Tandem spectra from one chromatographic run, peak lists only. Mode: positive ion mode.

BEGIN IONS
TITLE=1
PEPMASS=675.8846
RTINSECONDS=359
102.067 253
124.081 208
133.087 999
144.077 642
146.094 328
166.089 513
177.111 839
188.103 617
210.114 276
221.138 263
END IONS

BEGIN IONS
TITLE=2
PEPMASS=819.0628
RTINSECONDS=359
110.072 259
120.080 210
171.111 167
185.089 174
199.106 324
282.146 269
318.166 999
319.168 204
337.197 174
365.189 253
END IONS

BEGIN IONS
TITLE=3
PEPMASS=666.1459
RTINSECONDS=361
102.068 395
103.040 179
124.081 313
133.087 999
144.077 434
146.093 510
155.100 233
166.090 226
177.112 749
188.104 329
END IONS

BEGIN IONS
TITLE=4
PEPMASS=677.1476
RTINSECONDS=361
102.068 301
124.080 387
133.086 999
144.076 229
146.094 220
155.097 172
166.090 195
177.111 550
188.103 189
675.367 171
END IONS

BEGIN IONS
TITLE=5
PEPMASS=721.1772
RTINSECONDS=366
102.069 419
124.081 486
133.086 999
144.076 637
146.093 544
166.090 356
177.113 677
188.102 332
210.115 219
221.137 396
END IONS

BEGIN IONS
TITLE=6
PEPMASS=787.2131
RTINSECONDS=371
102.067 276
124.080 281
133.086 999
144.076 355
146.092 223
166.089 461
177.112 794
188.103 293
210.116 241
221.137 258
END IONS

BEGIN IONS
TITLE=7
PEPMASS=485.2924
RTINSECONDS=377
102.068 507
131.059 697
133.085 999
139.031 670
144.080 507
152.060 836
174.071 828
177.111 948
218.098 791
233.072 780
END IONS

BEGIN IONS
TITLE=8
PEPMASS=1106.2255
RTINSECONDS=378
199.180 412
227.175 999
228.178 203
244.165 301
326.243 847
397.318 258
425.309 291
546.260 162
588.376 187
928.454 214
END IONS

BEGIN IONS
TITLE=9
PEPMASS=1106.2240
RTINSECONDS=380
199.180 528
227.176 999
244.166 316
326.243 952
327.246 246
397.317 309
415.231 237
425.311 374
588.374 291
928.451 363
END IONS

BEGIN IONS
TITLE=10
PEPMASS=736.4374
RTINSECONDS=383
102.068 387
124.082 367
133.086 999
144.076 321
166.090 308
168.105 277
177.112 806
188.103 330
221.138 327
232.128 244
END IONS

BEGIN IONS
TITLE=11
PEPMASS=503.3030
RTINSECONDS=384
102.068 468
131.061 529
133.086 999
145.019 386
146.092 398
152.058 481
174.072 464
177.111 617
189.046 410
233.070 378
END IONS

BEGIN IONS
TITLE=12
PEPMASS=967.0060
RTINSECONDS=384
199.180 366
227.175 999
312.226 143
326.243 688
327.246 279
397.314 121
425.310 316
489.302 218
560.377 115
588.370 204
END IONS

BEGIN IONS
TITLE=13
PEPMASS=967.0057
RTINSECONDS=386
199.180 344
227.174 999
228.179 177
326.243 745
327.244 197
362.210 188
397.314 209
425.311 326
489.304 172
588.370 216
END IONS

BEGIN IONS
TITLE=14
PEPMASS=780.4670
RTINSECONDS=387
102.067 407
124.081 459
129.102 456
131.068 369
133.086 999
144.077 659
166.092 498
177.110 823
210.118 467
276.154 383
END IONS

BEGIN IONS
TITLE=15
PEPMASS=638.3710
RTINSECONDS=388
102.068 495
117.091 245
124.081 613
131.069 239
133.087 999
144.076 578
146.093 613
155.096 274
166.089 400
177.112 714
END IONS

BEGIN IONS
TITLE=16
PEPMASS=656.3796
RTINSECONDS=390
102.068 497
124.081 445
129.104 378
133.085 999
144.077 468
146.093 499
151.070 285
166.090 312
177.111 533
280.140 398
END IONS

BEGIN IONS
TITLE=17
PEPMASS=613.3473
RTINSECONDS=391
102.067 251
124.080 524
133.086 999
134.089 349
144.075 603
146.092 438
166.089 397
168.105 245
177.114 889
233.070 368
END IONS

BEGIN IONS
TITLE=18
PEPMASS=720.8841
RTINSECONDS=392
120.080 513
124.079 337
129.102 999
133.087 461
144.077 256
169.095 422
177.111 487
216.135 564
546.249 393
668.816 254
END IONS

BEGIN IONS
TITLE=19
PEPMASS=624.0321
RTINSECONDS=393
475.992 36
477.988 58
540.006 134
558.016 46
622.029 999
END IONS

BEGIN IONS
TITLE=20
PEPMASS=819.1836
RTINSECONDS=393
120.079 420
129.101 999
141.101 284
169.095 259
270.150 344
280.139 567
310.179 317
393.223 535
394.231 381
819.172 264
END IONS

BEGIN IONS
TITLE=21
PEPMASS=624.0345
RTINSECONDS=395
477.989 52
540.006 112
558.016 44
622.029 999
END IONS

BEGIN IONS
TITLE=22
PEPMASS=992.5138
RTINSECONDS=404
110.070 384
120.082 999
129.103 978
136.076 655
200.104 400
217.130 365
219.111 397
347.177 450
487.291 381
802.935 424
END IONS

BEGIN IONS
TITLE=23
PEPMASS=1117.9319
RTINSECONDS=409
120.080 597
129.103 999
199.108 243
234.106 342
298.179 314
535.278 400
603.361 276
860.108 243
860.476 286
869.988 353
END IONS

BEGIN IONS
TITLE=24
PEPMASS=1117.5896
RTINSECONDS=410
120.082 864
121.085 317
129.103 999
596.374 320
603.377 356
645.340 328
702.465 416
860.786 294
897.456 315
1117.591 302
END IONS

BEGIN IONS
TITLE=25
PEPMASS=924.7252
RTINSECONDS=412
110.072 417
120.082 999
129.101 513
203.103 328
237.133 388
405.210 323
504.275 321
710.390 410
711.394 371
921.998 458
END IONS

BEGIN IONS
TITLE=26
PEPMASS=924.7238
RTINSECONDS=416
120.081 999
129.101 320
136.076 427
159.092 287
216.094 210
237.131 196
242.150 293
596.344 216
684.853 246
922.015 298
END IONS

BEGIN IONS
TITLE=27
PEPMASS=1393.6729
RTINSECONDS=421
133.063 219
229.082 627
244.091 999
246.109 418
357.138 829
358.146 252
470.225 382
571.263 240
1125.189 177
1165.557 180
END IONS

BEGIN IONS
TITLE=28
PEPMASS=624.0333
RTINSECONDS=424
393.969 32
475.993 36
477.990 50
540.005 135
558.015 44
622.029 999
END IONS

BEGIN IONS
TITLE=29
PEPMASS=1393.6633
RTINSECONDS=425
229.084 562
244.092 660
246.107 742
312.145 267
357.137 999
358.142 281
470.222 363
477.257 259
612.335 367
1393.655 394
END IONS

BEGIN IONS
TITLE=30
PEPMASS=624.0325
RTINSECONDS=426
393.971 37
413.976 31
475.993 31
477.987 51
540.006 139
558.014 41
622.029 999
END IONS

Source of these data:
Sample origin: Homo sapiens
MS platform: maXis
Preparation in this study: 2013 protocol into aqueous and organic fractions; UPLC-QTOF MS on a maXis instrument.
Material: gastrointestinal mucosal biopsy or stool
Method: aqueous extract, maXis
Data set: Human dataset
Accession: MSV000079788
